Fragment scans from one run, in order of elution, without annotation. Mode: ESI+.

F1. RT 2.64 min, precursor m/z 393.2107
393.2079[1.00],
391.2064[0.07],
391.1429[0.06],
376.1583[0.07],
349.1309[0.06],
331.1856[0.08],
328.1681[0.08],
322.0386[0.07],
319.6856[0.07],
310.0126[0.07],
305.8982[0.06],
305.1363[0.07],
297.1098[0.05],
270.9199[0.07],
263.9383[0.07],
262.0018[0.08],
252.0529[0.07],
233.0609[0.06],
221.0712[0.07],
207.0716[0.08],
191.1120[0.07],
191.0598[0.06],
178.9973[0.06],
150.0250[0.07],
149.0262[0.12],
147.8268[0.08],
104.9310[0.08]

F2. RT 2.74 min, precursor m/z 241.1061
241.1026[1.00],
239.1235[0.16],
239.0903[0.10],
238.0244[0.07],
226.1194[0.06],
225.1099[0.10],
223.1652[0.07],
223.0968[0.18],
204.0061[0.06],
202.0754[0.07],
198.0890[0.06],
198.0567[0.06],
197.0634[0.08],
191.0290[0.06],
189.0675[0.07],
181.0856[0.08],
180.9832[0.21],
180.0639[0.07],
177.0982[0.07],
177.0479[0.07],
172.0675[0.07],
164.9642[0.06],
164.1073[0.11],
162.9728[0.36],
160.1211[0.06],
159.0676[0.06],
138.0503[0.06],
137.0582[0.07]

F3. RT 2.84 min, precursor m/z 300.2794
300.2756[1.00],
298.1389[0.07],
285.1106[0.07],
259.0748[0.08],
258.0219[0.08],
257.2448[0.09],
252.1064[0.06],
245.0741[0.07],
239.2359[0.09],
237.1011[0.07],
231.0929[0.08],
223.1355[0.07],
222.1098[0.09],
221.1104[0.08],
220.1063[0.09],
219.0970[0.07],
209.1551[0.11],
195.8236[0.06],
195.0640[0.07],
194.0893[0.06],
175.0330[0.08],
173.1344[0.06],
147.0582[0.07],
140.9678[0.06],
140.1448[0.11],
139.1258[0.08],
131.0828[0.06],
127.0736[0.08]

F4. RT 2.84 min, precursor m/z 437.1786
437.1818[0.41],
435.2461[0.15],
435.1622[0.38],
417.1641[0.17],
413.1088[0.11],
405.2299[0.10],
362.1339[0.12],
361.2462[0.11],
361.1616[0.12],
355.1626[0.11],
309.0809[0.11],
282.0723[0.11],
269.0261[0.12],
261.1081[0.11],
255.1216[0.15],
241.1031[1.00],
217.0705[0.11],
216.1009[0.10],
214.1305[0.10],
213.0920[0.16],
206.0788[0.10],
199.1212[0.11],
162.0638[0.12],
158.0125[0.11],
151.1166[0.10],
151.0285[0.11],
129.0716[0.11],
105.0676[0.16]

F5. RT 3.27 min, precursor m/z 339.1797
339.1761[0.36],
337.1956[0.08],
337.1454[0.09],
305.1728[0.20],
296.9436[0.13],
272.0974[0.08],
269.1495[0.16],
265.1048[0.09],
263.1114[0.08],
261.1355[0.08],
259.1328[0.11],
238.2521[0.08],
237.0187[0.09],
235.1293[0.12],
227.1753[0.08],
221.1305[0.10],
219.1107[0.08],
205.1316[0.11],
193.1675[0.08],
181.1415[0.08],
180.1337[1.00],
163.0721[0.13],
160.1163[0.11],
158.9925[0.08],
158.1539[0.20],
149.0880[0.08],
139.0167[0.20],
127.0222[0.08]

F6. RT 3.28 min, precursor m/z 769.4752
769.4694[1.00],
608.7764[0.05],
560.2484[0.05],
529.1888[0.05],
491.2725[0.06],
469.2015[0.04],
454.2397[0.04],
442.1970[0.05],
433.2203[0.06],
430.1014[0.05],
421.2246[0.05],
402.2631[0.04],
393.1814[0.04],
390.2100[0.04],
387.1545[0.05],
381.2130[0.05],
377.2170[0.04],
363.1807[0.10],
349.1200[0.05],
341.2032[0.05],
295.0824[0.05],
284.1659[0.04],
275.0867[0.04],
255.0703[0.04],
243.9447[0.05],
181.0966[0.04],
155.1040[0.05],
151.0777[0.04]

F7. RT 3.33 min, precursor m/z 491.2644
491.2612[1.00],
489.3191[0.20],
489.2544[0.17],
474.2885[0.12],
457.2447[0.11],
431.1885[0.12],
410.1221[0.12],
391.1689[0.14],
373.1562[0.15],
361.1394[0.11],
346.2223[0.10],
342.1752[0.11],
323.1799[0.10],
311.1324[0.13],
288.9135[0.12],
281.0680[0.10],
271.1348[0.10],
257.1183[0.33],
251.1191[0.12],
239.0551[0.13],
229.0693[0.10],
197.0517[0.11],
151.0829[0.14],
142.0669[0.10],
140.0505[0.11],
139.1005[0.11],
113.0504[0.12],
104.1336[0.12]

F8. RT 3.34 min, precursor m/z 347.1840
347.1803[1.00],
345.1681[0.79],
330.2450[0.09],
329.1833[0.09],
323.1222[0.09],
317.1892[0.11],
313.1793[0.16],
301.1381[0.09],
299.1260[0.42],
296.1264[0.10],
282.8423[0.09],
279.1357[0.09],
262.1053[0.11],
259.1042[0.09],
248.0311[0.10],
245.1276[0.09],
211.0809[0.11],
207.1006[0.09],
199.1245[0.09],
181.0806[0.09],
165.0832[0.10],
165.0522[0.13],
156.1221[0.10],
155.1066[0.09],
153.0565[0.10],
149.0273[0.09],
109.0651[0.09],
101.1152[0.09]

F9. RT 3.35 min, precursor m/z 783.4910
783.4839[1.00],
666.3657[0.11],
621.4266[0.07],
583.2247[0.08],
515.6054[0.09],
446.2497[0.11],
436.2866[0.08],
435.2354[0.07],
432.2715[0.10],
431.1965[0.07],
424.1578[0.10],
408.2093[0.08],
404.2338[0.08],
395.1760[0.07],
389.1834[0.07],
379.1255[0.11],
377.2686[0.08],
375.2253[0.08],
368.0846[0.07],
361.1222[0.07],
355.1296[0.08],
332.1358[0.08],
325.1145[0.08],
307.1915[0.08],
279.1257[0.07],
225.1623[0.07],
153.0486[0.07],
105.0678[0.08]

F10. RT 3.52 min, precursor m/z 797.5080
797.5044[1.00],
794.4166[0.06],
789.0768[0.07],
709.4271[0.07],
680.3619[0.09],
602.4821[0.07],
561.2944[0.07],
504.2160[0.06],
489.2539[0.09],
469.9928[0.08],
465.1382[0.07],
448.1980[0.07],
431.2454[0.06],
400.6797[0.07],
391.2411[0.06],
387.1739[0.07],
373.1919[0.07],
365.1041[0.06],
287.0922[0.06],
279.0954[0.06],
270.1244[0.06],
259.0591[0.06],
257.0512[0.08],
232.1018[0.06],
205.1201[0.07],
198.0556[0.06],
121.0684[0.07],
119.0836[0.08]

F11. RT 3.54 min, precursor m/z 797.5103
797.4985[1.00],
795.3943[0.11],
740.4175[0.10],
682.6519[0.11],
645.2327[0.10],
621.4198[0.15],
532.1902[0.10],
493.2540[0.19],
491.1742[0.10],
461.6838[0.10],
459.2408[0.11],
445.2313[0.12],
444.1977[0.20],
404.2645[0.10],
403.2207[0.14],
389.1908[0.13],
387.2036[0.10],
369.1648[0.17],
366.1994[0.14],
361.1815[0.10],
327.1082[0.11],
325.1780[0.10],
298.1565[0.10],
279.0350[0.10],
266.0665[0.09],
250.1128[0.09],
238.1163[0.10],
190.8311[0.10]

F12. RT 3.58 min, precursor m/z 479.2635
479.2597[1.00],
477.2804[0.09],
477.2447[0.14],
463.2382[0.06],
423.2065[0.06],
399.3378[0.07],
379.1717[0.16],
372.1695[0.06],
359.2224[0.08],
349.1767[0.06],
323.0464[0.07],
297.1370[0.07],
283.0761[0.06],
267.1035[0.07],
260.1428[0.06],
259.1294[0.06],
247.7799[0.06],
223.1058[0.06],
221.1835[0.06],
207.1775[0.08],
179.0334[0.06],
177.0294[0.08],
167.0681[0.06],
160.0305[0.07],
154.9923[0.08],
149.1072[0.06],
122.0602[0.06],
98.9749[0.06]

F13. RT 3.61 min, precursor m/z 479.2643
479.2576[1.00],
477.2817[0.08],
477.2498[0.06],
464.2742[0.05],
456.1532[0.04],
449.0058[0.04],
447.2320[0.06],
437.1206[0.04],
399.2230[0.06],
397.3347[0.04],
384.1395[0.04],
379.1711[0.06],
360.1454[0.04],
355.0530[0.04],
354.0037[0.05],
334.0777[0.05],
315.9659[0.04],
314.0866[0.04],
291.1082[0.05],
269.1920[0.04],
253.0472[0.05],
249.0246[0.04],
237.0421[0.05],
233.1513[0.04],
221.1900[0.10],
182.0883[0.04],
170.0678[0.04],
149.1044[0.04]

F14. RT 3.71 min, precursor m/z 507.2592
507.2571[1.00],
504.2519[0.06],
503.3308[0.04],
492.2601[0.05],
491.1982[0.08],
475.2510[0.04],
457.6744[0.04],
448.1870[0.06],
410.1561[0.04],
408.1733[0.04],
391.2111[0.06],
378.1904[0.04],
369.1433[0.05],
331.1857[0.06],
329.1971[0.05],
323.1367[0.04],
314.1940[0.04],
305.1160[0.04],
274.0976[0.05],
250.1822[0.04],
232.1325[0.04],
225.0609[0.04],
221.1989[0.04],
159.1233[0.04],
155.0001[0.04],
142.1641[0.04],
136.0771[0.04],
109.1024[0.04]

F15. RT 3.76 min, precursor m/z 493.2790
493.2758[1.00],
491.2586[0.17],
491.1410[0.06],
471.1034[0.09],
456.1132[0.07],
424.8841[0.07],
421.2569[0.08],
418.2923[0.07],
392.1763[0.06],
388.8920[0.06],
380.1846[0.07],
370.1460[0.06],
363.1754[0.07],
340.1164[0.07],
336.1929[0.07],
333.2361[0.07],
320.6835[0.07],
309.1134[0.06],
281.1814[0.06],
272.0650[0.07],
267.1629[0.07],
253.0847[0.07],
242.1223[0.16],
177.0352[0.06],
157.0424[0.07],
155.1068[0.07],
115.0142[0.07],
105.0720[0.06]

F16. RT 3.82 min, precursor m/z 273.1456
273.1433[1.00],
271.1667[0.12],
257.1071[0.06],
253.1927[0.05],
253.1122[0.09],
241.1093[0.06],
235.1044[0.10],
233.0861[0.06],
229.0682[0.05],
215.1492[0.05],
215.0499[0.06],
211.1382[0.05],
203.1048[0.05],
192.9110[0.05],
187.1357[0.05],
174.0320[0.05],
173.1326[0.05],
171.0724[0.05],
159.1128[0.05],
153.0761[0.05],
147.0878[0.06],
141.0724[0.05],
135.0739[0.05],
133.0987[0.05],
130.0463[0.05],
122.9618[0.05],
119.0867[0.05],
105.0701[0.06]

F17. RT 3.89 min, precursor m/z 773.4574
773.4526[0.30],
549.3046[0.12],
545.2695[0.04],
545.2283[0.04],
532.3048[0.04],
531.2980[0.14],
523.2930[0.09],
501.3159[0.04],
495.2953[0.17],
479.2701[0.04],
478.2466[0.06],
477.2498[0.20],
437.2184[0.10],
395.1765[0.04],
322.1330[0.05],
321.1378[0.08],
303.1465[0.08],
303.1239[0.16],
286.1369[0.06],
285.1353[0.22],
276.0643[0.04],
275.1164[0.04],
274.1476[0.14],
273.1428[1.00],
267.1259[0.26],
253.1095[0.05],
249.0753[0.04],
235.0962[0.05]

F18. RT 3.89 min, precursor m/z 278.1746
278.1723[1.00],
276.1956[0.12],
275.2019[0.07],
257.1244[0.07],
253.1536[0.07],
245.1146[0.07],
235.2079[0.07],
233.1216[0.07],
229.1184[0.07],
221.1480[0.07],
219.0957[0.07],
215.1832[0.07],
211.1053[0.08],
209.0726[0.07],
194.1312[0.08],
188.1464[0.07],
171.1133[0.07],
161.1378[0.07],
156.0323[0.08],
148.1173[0.11],
147.0703[0.10],
138.1814[0.07],
135.1103[0.07],
135.0825[0.07],
122.0712[0.09],
109.0607[0.08],
91.0551[0.07],
90.8634[0.09]

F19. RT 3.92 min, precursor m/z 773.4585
769.3996[0.14],
760.4574[0.12],
549.3110[0.27],
548.3345[0.12],
547.3112[0.14],
544.2284[0.12],
532.2961[0.11],
531.2985[0.40],
523.2955[0.13],
513.2849[0.14],
495.2939[0.27],
478.2555[0.15],
477.2456[0.30],
461.2468[0.14],
451.2311[0.14],
437.2090[0.26],
405.1458[0.18],
321.1332[0.18],
320.7146[0.12],
303.1254[0.14],
286.1429[0.14],
285.1352[0.48],
276.3355[0.12],
274.1583[0.23],
273.1416[1.00],
267.1257[0.35],
235.0674[0.11],
211.0688[0.12]

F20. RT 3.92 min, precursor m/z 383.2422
383.2398[1.00],
381.2563[0.10],
381.2193[0.19],
366.2317[0.09],
365.2173[0.18],
311.1758[0.09],
310.1678[0.15],
309.1665[0.23],
308.0775[0.09],
305.1683[0.11],
295.1515[0.11],
294.1767[0.11],
283.1578[0.14],
283.0928[0.09],
272.1714[0.09],
268.1610[0.12],
255.1233[0.09],
253.1101[0.12],
252.1412[0.09],
249.1100[0.09],
240.1302[0.12],
225.1122[0.09],
211.1006[0.11],
188.0254[0.15],
171.1185[0.10],
169.0478[0.14],
126.9951[0.09],
97.0654[0.09]

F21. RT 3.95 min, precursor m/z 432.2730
432.2685[0.29],
430.2293[0.08],
429.2237[0.10],
398.1965[0.08],
390.1518[0.07],
359.1158[0.07],
353.1662[0.06],
335.2327[0.06],
332.2076[0.06],
315.1924[0.09],
303.1887[0.08],
302.1857[0.18],
251.1771[0.15],
250.1750[1.00],
247.1349[0.07],
223.1474[0.10],
219.1634[0.07],
219.1310[0.06],
213.1104[0.12],
206.0882[0.06],
205.0812[0.42],
204.1036[0.12],
197.0930[0.06],
195.1022[0.11],
183.8845[0.07],
165.0828[0.06],
147.0751[0.07],
109.0005[0.06]

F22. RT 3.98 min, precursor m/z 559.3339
559.3317[0.31],
557.2842[0.13],
557.2325[0.20],
541.3134[0.27],
479.3208[0.14],
361.1979[0.17],
349.1685[0.21],
335.2164[0.14],
335.1793[0.13],
334.2064[0.16],
333.2016[0.31],
332.1597[0.19],
331.1594[1.00],
330.2046[0.18],
329.1735[0.13],
328.2948[0.13],
328.2174[0.13],
328.1650[0.16],
321.1825[0.13],
313.1391[0.29],
291.1979[0.16],
285.1371[0.23],
274.1443[0.17],
273.1416[0.28],
251.1612[0.38],
232.2659[0.13],
202.0845[0.13],
165.0800[0.13]

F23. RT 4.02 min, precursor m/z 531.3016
529.3852[0.07],
528.3050[0.07],
409.2067[0.08],
401.1660[0.09],
396.2697[0.08],
305.1721[0.33],
303.1251[0.08],
289.1701[0.08],
287.1689[0.08],
285.1425[0.08],
273.1345[0.13],
271.1105[0.08],
267.1397[0.08],
261.1521[0.07],
253.1127[0.09],
252.1662[0.19],
251.1579[1.00],
235.0965[0.11],
215.0842[0.07],
205.0817[0.11],
199.0147[0.08],
181.0819[0.08],
175.0727[0.09],
165.0509[0.17],
163.0791[0.08],
161.0950[0.10],
145.0939[0.10],
139.0720[0.07]

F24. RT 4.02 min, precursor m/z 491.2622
491.2578[0.49],
489.2734[0.11],
427.9370[0.10],
415.2739[0.13],
373.1960[0.25],
363.1292[0.15],
357.1989[0.26],
303.1512[0.40],
291.9997[0.11],
285.1348[1.00],
271.1182[0.26],
267.1293[0.69],
266.3059[0.10],
253.1119[0.48],
252.1668[0.11],
250.1512[0.11],
247.1706[0.15],
241.1094[0.18],
235.0985[0.81],
229.1518[0.11],
226.0739[0.12],
221.1887[0.15],
193.0624[0.12],
191.0681[0.11],
186.0921[0.12],
183.0948[0.11],
142.1283[0.12],
64.0151[0.11]

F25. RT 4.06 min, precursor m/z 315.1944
315.1919[1.00],
313.1695[0.15],
303.1467[0.10],
299.1992[0.06],
297.1808[0.28],
295.2382[0.04],
286.1725[0.05],
286.1423[0.05],
285.1360[0.29],
279.1622[0.06],
267.1251[0.13],
255.1768[0.04],
237.0153[0.06],
235.0945[0.05],
235.0495[0.06],
222.1143[0.07],
219.1727[0.05],
217.1552[0.05],
213.1685[0.06],
204.1001[0.04],
203.1099[0.05],
199.1126[0.08],
194.0843[0.04],
187.1433[0.04],
179.1067[0.04],
175.1071[0.04],
141.0801[0.04],
131.0841[0.07]

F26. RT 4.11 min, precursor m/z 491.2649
491.2596[1.00],
489.2911[0.16],
474.2766[0.18],
468.2735[0.18],
422.2295[0.14],
420.1830[0.14],
407.2569[0.15],
393.1937[0.19],
358.2087[0.17],
357.2014[0.51],
355.1536[0.15],
333.1814[0.23],
320.0741[0.14],
285.1382[0.59],
283.0826[0.20],
277.9399[0.16],
267.1257[0.41],
267.0879[0.14],
265.1430[0.14],
264.1328[0.14],
253.1088[0.44],
251.1655[0.20],
235.0990[0.41],
231.0905[0.23],
175.0677[0.16],
157.0478[0.29],
145.1028[0.25],
109.0693[0.14]

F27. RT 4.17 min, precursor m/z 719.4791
569.3586[0.10],
568.3590[0.27],
567.3562[1.00],
550.3448[0.14],
549.3453[0.13],
491.2669[0.18],
434.2440[0.06],
416.2393[0.21],
415.2366[0.94],
398.2264[0.10],
397.2249[0.31],
391.2428[0.06],
380.2241[0.07],
379.2129[0.26],
357.2015[0.06],
337.1812[0.08],
321.1186[0.06],
273.1387[0.13],
263.1149[0.64],
249.1003[0.05],
246.1092[0.14],
245.1064[0.71],
229.0938[0.05],
228.0983[0.08],
227.0960[0.72],
215.1033[0.09],
210.0882[0.11],
209.0843[0.55]

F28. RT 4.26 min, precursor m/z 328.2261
328.2243[1.00],
313.1926[0.11],
313.1412[0.10],
311.1588[0.11],
305.1099[0.18],
286.2803[0.07],
285.1465[0.27],
277.1780[0.16],
269.1246[0.08],
268.2111[0.15],
267.2064[0.26],
252.1614[0.15],
251.1581[0.22],
250.1986[0.09],
246.2100[0.07],
244.1421[0.63],
243.1194[0.07],
229.1067[0.07],
212.9849[0.07],
211.1400[0.07],
203.1051[0.56],
191.0382[0.07],
190.0975[0.10],
184.1035[0.08],
173.1285[0.08],
133.0992[0.14],
131.0867[0.08],
119.0838[0.08]

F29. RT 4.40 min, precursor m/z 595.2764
595.2703[1.00],
417.2706[0.08],
410.2424[0.07],
384.1646[0.07],
365.1729[0.07],
355.1820[0.07],
341.0968[0.07],
331.1917[0.07],
315.2000[0.09],
312.1263[0.07],
305.1575[0.08],
296.1229[0.13],
292.2395[0.09],
291.1923[0.12],
289.2210[0.08],
289.1787[0.11],
277.1141[0.14],
261.1332[0.08],
255.0927[0.07],
229.1188[0.07],
223.0646[0.08],
219.1344[0.10],
219.0931[0.09],
218.9900[0.07],
201.0191[0.07],
179.0348[0.07],
173.1295[0.07],
173.0719[0.07]

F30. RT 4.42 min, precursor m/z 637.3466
481.2751[0.08],
363.1526[0.07],
353.1607[0.08],
351.1390[0.07],
350.1067[0.08],
347.1544[0.16],
334.2262[0.09],
332.1888[0.28],
331.1859[1.00],
330.2163[0.07],
329.2256[0.14],
329.1411[0.15],
328.2234[0.45],
315.1958[0.09],
314.1880[0.12],
313.1755[0.22],
286.1398[0.08],
285.1480[0.17],
279.1259[0.07],
273.1494[0.07],
267.1323[0.07],
253.1036[0.08],
206.8687[0.07],
204.1168[0.12],
203.1032[0.08],
159.0229[0.08],
133.0617[0.14],
129.9394[0.07]

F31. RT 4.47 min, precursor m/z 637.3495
635.3777[0.04],
348.1454[0.04],
347.1506[0.07],
334.2351[0.04],
333.1914[0.09],
332.1900[0.24],
331.1877[1.00],
329.2283[0.04],
329.1456[0.10],
328.2238[0.18],
313.1781[0.18],
290.7160[0.03],
286.1505[0.03],
285.1456[0.04],
249.0744[0.04],
246.1186[0.04],
245.1186[0.16],
236.0986[0.04],
234.1231[0.03],
233.1135[0.07],
222.1100[0.03],
221.1191[0.04],
217.1298[0.05],
205.1205[0.03],
205.0830[0.09],
204.1122[0.17],
199.1049[0.04],
133.0629[0.06]

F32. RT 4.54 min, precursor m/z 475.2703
475.2690[1.00],
465.7140[0.05],
398.2534[0.07],
359.2220[0.06],
357.2051[0.05],
351.1872[0.05],
349.1708[0.09],
299.1514[0.05],
285.1357[0.06],
277.1240[0.06],
273.1882[0.05],
268.0840[0.06],
259.0657[0.06],
251.1790[0.06],
250.2017[0.05],
250.1761[0.10],
248.1313[0.06],
247.0839[0.09],
216.1599[0.05],
198.1313[0.05],
189.1143[0.06],
186.0721[0.07],
177.1595[0.05],
172.1174[0.05],
131.0876[0.05],
125.0559[0.06],
105.0678[0.05],
75.0517[0.05]

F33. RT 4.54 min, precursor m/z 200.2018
200.1998[1.00],
198.1846[0.05],
197.1185[0.09],
197.0458[0.06],
187.0807[0.08],
184.0954[0.05],
179.9921[0.05],
177.0244[0.06],
176.9847[0.06],
174.9720[0.07],
169.0836[0.06],
164.0847[0.05],
162.0514[0.05],
161.1405[0.08],
159.0553[0.06],
158.1004[0.12],
158.0034[0.07],
156.9613[0.06],
151.9671[0.06],
140.9609[0.07],
140.0644[0.05],
132.0876[0.07],
124.0497[0.05],
122.0590[0.10],
107.0870[0.07],
102.0921[0.06],
96.9950[0.06],
88.0754[0.06]

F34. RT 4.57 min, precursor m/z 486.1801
486.1769[1.00],
392.2669[0.14],
367.1613[0.08],
366.1780[0.10],
347.1319[0.08],
331.1682[0.15],
329.1394[0.09],
326.2041[0.12],
307.1533[0.09],
293.2020[0.08],
281.0946[0.08],
271.1695[0.09],
267.1173[0.09],
263.1182[0.08],
256.1590[0.09],
254.0943[0.09],
248.1065[0.09],
247.0886[0.08],
225.0469[0.10],
213.0258[0.08],
182.1026[0.09],
161.1306[0.09],
153.0881[0.09],
145.0645[0.10],
129.0742[0.09],
124.0520[0.09],
123.0837[0.12],
119.0904[0.08]

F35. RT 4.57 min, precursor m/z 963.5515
659.3056[0.19],
639.3538[0.18],
637.3312[0.19],
619.3469[0.16],
619.3122[0.14],
517.2368[0.18],
499.2325[0.20],
493.3042[0.35],
492.2947[1.00],
481.2344[0.18],
471.2481[0.15],
471.2181[0.13],
379.1406[0.16],
365.1663[0.45],
359.1508[0.14],
348.1576[0.41],
347.1537[0.99],
331.1497[0.18],
330.1438[0.50],
329.1399[0.82],
311.1258[0.23],
305.1439[0.13],
265.1069[0.15],
249.0385[0.12],
245.0710[0.18],
228.0665[0.13],
227.0550[0.31],
209.0484[0.49]

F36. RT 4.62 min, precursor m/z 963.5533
638.3269[0.14],
637.3317[0.11],
620.3392[0.11],
619.3186[0.09],
539.2581[0.09],
499.2526[0.10],
499.2205[0.11],
493.2789[0.09],
492.2912[0.16],
459.2060[0.10],
426.0003[0.09],
365.1598[0.23],
357.3799[0.09],
351.0978[0.09],
348.1537[0.13],
347.1510[0.38],
330.1404[0.11],
329.1428[1.00],
311.1304[0.15],
289.1108[0.13],
267.0891[0.10],
265.0998[0.17],
249.0840[0.09],
245.0704[0.09],
229.0776[0.09],
227.0568[0.14],
209.0480[0.12],
187.0302[0.15]

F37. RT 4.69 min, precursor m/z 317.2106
317.2067[1.00],
315.1921[0.17],
300.2069[0.08],
299.1939[0.20],
294.1428[0.09],
283.1969[0.09],
279.2384[0.10],
275.1997[0.15],
271.0575[0.09],
251.2052[0.10],
239.1099[0.09],
239.0853[0.08],
235.0951[0.09],
229.1607[0.14],
228.1104[0.11],
207.0716[0.08],
206.8197[0.09],
199.0540[0.09],
196.1359[0.09],
193.0512[0.14],
165.0502[0.19],
163.0104[0.08],
161.1353[0.10],
157.0235[0.08],
155.0469[0.09],
127.0760[0.10],
122.1064[0.12],
115.0374[0.08]

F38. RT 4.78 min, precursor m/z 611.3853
609.3697[0.10],
609.3030[0.11],
507.3028[0.17],
439.2347[0.15],
361.1923[0.11],
347.1591[0.12],
344.1822[0.12],
343.1784[0.55],
331.1857[0.25],
329.1541[0.13],
329.1458[0.12],
328.1219[0.09],
326.1709[0.18],
325.1654[1.00],
323.1543[0.13],
309.2042[0.09],
308.1551[0.13],
307.1603[0.49],
291.1938[0.09],
276.1198[0.11],
275.1163[0.52],
258.1069[0.26],
257.1061[0.70],
245.1043[0.12],
239.0944[0.61],
227.0963[0.10],
225.0819[0.15],
221.0864[0.09]

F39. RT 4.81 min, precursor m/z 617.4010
617.4084[0.12],
581.2084[0.09],
420.1956[0.09],
412.2612[0.08],
336.1492[0.08],
333.2080[0.16],
333.1309[0.11],
332.1909[0.49],
331.1848[1.00],
331.0091[0.10],
330.9222[0.09],
329.1428[0.24],
326.1817[0.09],
315.1629[0.12],
310.2180[0.12],
309.2033[0.78],
288.1123[0.08],
285.1424[0.18],
261.1205[0.08],
257.1118[0.12],
239.0890[0.08],
235.1306[0.19],
220.0402[0.08],
213.1305[0.14],
190.1027[0.08],
187.0756[0.14],
165.0515[0.09],
163.0083[0.08]

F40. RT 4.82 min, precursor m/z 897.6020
613.3851[0.14],
612.3899[0.41],
611.3810[1.00],
597.3552[0.12],
576.3580[0.13],
507.2995[0.18],
507.2559[0.14],
479.2693[0.13],
468.2220[0.11],
466.2305[0.17],
415.1989[0.15],
414.1723[0.11],
411.2040[0.20],
383.1738[0.14],
344.1861[0.18],
343.1783[0.36],
329.1435[0.20],
326.1706[0.32],
325.1700[0.65],
308.1607[0.12],
307.1592[0.30],
275.1154[0.42],
261.0899[0.12],
257.1055[0.64],
239.0928[0.19],
229.0737[0.23],
211.0629[0.41],
125.9547[0.11]

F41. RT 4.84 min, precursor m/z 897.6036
613.3785[0.17],
612.3837[0.43],
611.3815[1.00],
514.3250[0.14],
507.2988[0.24],
507.2638[0.11],
479.2656[0.15],
466.2329[0.15],
439.2342[0.16],
433.2694[0.17],
416.1819[0.14],
414.1749[0.13],
411.2052[0.23],
381.2017[0.13],
343.1770[0.45],
325.1682[0.64],
323.1563[0.11],
308.1584[0.11],
307.1550[0.43],
275.1158[0.23],
257.1053[0.48],
250.1735[0.12],
247.0870[0.17],
241.0747[0.13],
239.0938[0.32],
229.0732[0.29],
212.0613[0.12],
211.0658[0.12]

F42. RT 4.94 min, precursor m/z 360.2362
360.2362[1.00],
358.2079[0.08],
358.1484[0.22],
341.2145[0.08],
333.2123[0.09],
328.2069[0.15],
305.1367[0.09],
247.0979[0.09],
245.0846[0.09],
229.1761[0.09],
227.0628[0.10],
224.1063[0.09],
211.0660[0.23],
204.1402[0.08],
195.0923[0.08],
180.0803[0.09],
175.1185[0.09],
166.0692[0.09],
161.1381[0.08],
149.1124[0.10],
145.1004[0.08],
141.1335[0.08],
132.0556[0.08],
130.0733[0.09],
129.0696[0.08],
114.0417[0.08],
104.0624[0.08],
100.0273[0.08]

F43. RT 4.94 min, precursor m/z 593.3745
343.1792[0.03],
325.1670[0.05],
310.2063[0.19],
309.2042[1.00],
307.1590[0.05],
291.1918[0.04],
235.1329[0.03],
229.0717[0.02],
211.0634[0.03],
208.0986[0.03],
207.0986[0.13],
166.0984[0.03],
155.1071[0.03],
150.0977[0.02],
149.0924[0.07]

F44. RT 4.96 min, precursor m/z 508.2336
491.2627[0.17],
477.2234[0.15],
467.1678[0.16],
448.2095[0.45],
391.2069[0.15],
366.6660[0.15],
366.2431[0.15],
331.1870[0.12],
325.1366[0.13],
322.1974[0.14],
313.1732[0.12],
305.2589[0.13],
300.1602[0.26],
294.1505[0.13],
291.1983[0.12],
291.1508[0.14],
283.1432[0.12],
262.1153[0.13],
250.1780[1.00],
247.0857[0.17],
235.0897[0.12],
189.0545[0.12],
178.0723[0.13],
177.0777[0.13],
171.0957[0.12],
155.1096[0.12],
143.0817[0.13],
109.1048[0.13]

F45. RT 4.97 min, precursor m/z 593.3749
576.3695[0.02],
451.7161[0.02],
343.1749[0.04],
331.2808[0.02],
327.1688[0.03],
326.1756[0.03],
325.1682[0.09],
311.2117[0.03],
311.1746[0.04],
310.2059[0.18],
309.2032[1.00],
307.1580[0.06],
305.0433[0.03],
303.0963[0.02],
295.1515[0.03],
291.1939[0.03],
259.0790[0.02],
255.2426[0.02],
246.0637[0.02],
235.1274[0.04],
229.0635[0.04],
211.0655[0.04],
207.0984[0.34],
183.1410[0.03],
167.1007[0.04],
155.1078[0.03],
149.0922[0.06],
141.0723[0.02]

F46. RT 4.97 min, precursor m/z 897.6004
617.4056[0.12],
612.3807[0.17],
611.3883[0.54],
510.2336[0.13],
509.2334[0.33],
508.2317[0.76],
479.2711[0.20],
448.2126[0.28],
416.1730[0.17],
415.1848[0.11],
414.1757[0.45],
383.1747[0.19],
343.1777[0.37],
332.1695[0.10],
331.1323[0.11],
330.1309[0.19],
326.1736[0.13],
325.1684[1.00],
322.1918[0.11],
307.1570[0.42],
275.1127[0.15],
261.1007[0.12],
250.1789[0.24],
247.0831[0.34],
239.0983[0.12],
229.0761[0.53],
211.0631[0.31],
210.0588[0.10]

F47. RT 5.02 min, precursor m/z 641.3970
639.5149[0.11],
503.4225[0.10],
487.8592[0.11],
359.3026[0.12],
358.2805[0.18],
357.2835[0.48],
356.2078[0.10],
355.2654[0.24],
355.2276[0.14],
353.2422[0.12],
340.2603[0.12],
337.2489[0.15],
336.3265[0.11],
334.2815[0.23],
333.2761[1.00],
332.2596[0.11],
331.2556[0.38],
315.2626[0.29],
311.2209[0.14],
309.2763[0.20],
287.2230[0.24],
259.2007[0.10],
247.1864[0.21],
233.1864[0.11],
230.1397[0.10],
229.1762[0.13],
229.1319[0.27],
207.1438[0.32]

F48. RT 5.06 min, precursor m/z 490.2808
490.2783[0.67],
488.1759[0.03],
472.2637[0.03],
431.2637[0.04],
430.2540[0.11],
413.2545[0.03],
412.2399[0.07],
386.2688[0.02],
373.2172[0.03],
364.2107[0.02],
363.2197[0.06],
331.1855[0.04],
280.1789[0.02],
279.1734[0.20],
278.1725[1.00],
265.1033[0.02],
264.0933[0.02],
263.0891[0.26],
259.1236[0.02],
251.1774[0.02],
250.1782[0.24],
235.0950[0.17],
203.0682[0.10],
176.0780[0.02],
175.0722[0.08],
171.1156[0.03]

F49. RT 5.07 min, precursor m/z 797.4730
797.4634[1.00],
705.3364[0.11],
513.2775[0.11],
509.2521[0.13],
507.2513[0.11],
493.2263[0.14],
491.2606[0.10],
488.0756[0.10],
474.3012[0.13],
466.2921[0.11],
426.6745[0.11],
416.1862[0.25],
409.2043[0.10],
407.2106[0.10],
405.2732[0.13],
403.2025[0.19],
401.2281[0.46],
381.2150[0.09],
380.2737[0.09],
330.1230[0.16],
329.2043[0.11],
250.1768[0.14],
241.0687[0.10],
223.1376[0.10],
209.0674[0.11],
193.0820[0.10],
129.0742[0.10],
98.0979[0.12]

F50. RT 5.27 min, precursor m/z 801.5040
801.4945[1.00],
799.4666[0.11],
799.4055[0.07],
798.4789[0.21],
797.4540[0.12],
520.2393[0.08],
513.2912[0.08],
509.2842[0.07],
508.2368[0.11],
507.2627[0.12],
494.2244[0.07],
492.2397[0.20],
491.2879[0.07],
490.2708[0.10],
487.1789[0.07],
475.1380[0.07],
462.1903[0.07],
414.1794[0.15],
407.2689[0.07],
396.2305[0.08],
385.1863[0.09],
348.4104[0.07],
340.1823[0.06],
330.1266[0.08],
329.1429[0.07],
318.2439[0.19],
306.2364[0.07],
212.1174[0.07]

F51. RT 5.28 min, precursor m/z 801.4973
801.4946[1.00],
799.4922[0.12],
798.4835[0.25],
797.4608[0.23],
742.6066[0.09],
701.2772[0.08],
531.3983[0.08],
493.2384[0.11],
492.2363[0.27],
491.2706[0.15],
490.2750[0.11],
487.2702[0.08],
462.2374[0.09],
459.2354[0.09],
415.1888[0.09],
414.1790[0.21],
411.2835[0.10],
403.1463[0.09],
396.2782[0.09],
387.1432[0.08],
373.2002[0.08],
364.1963[0.08],
318.2382[0.25],
281.1045[0.08],
213.1100[0.09],
198.1231[0.08],
163.1124[0.08],
143.0054[0.08]

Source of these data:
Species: Cyanobacteria
Acquired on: maXis
Preparation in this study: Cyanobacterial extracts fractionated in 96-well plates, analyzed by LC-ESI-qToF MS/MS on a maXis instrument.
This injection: method: LC-ESI-qToF MS/MS, maXis
Data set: Cyanobacteria
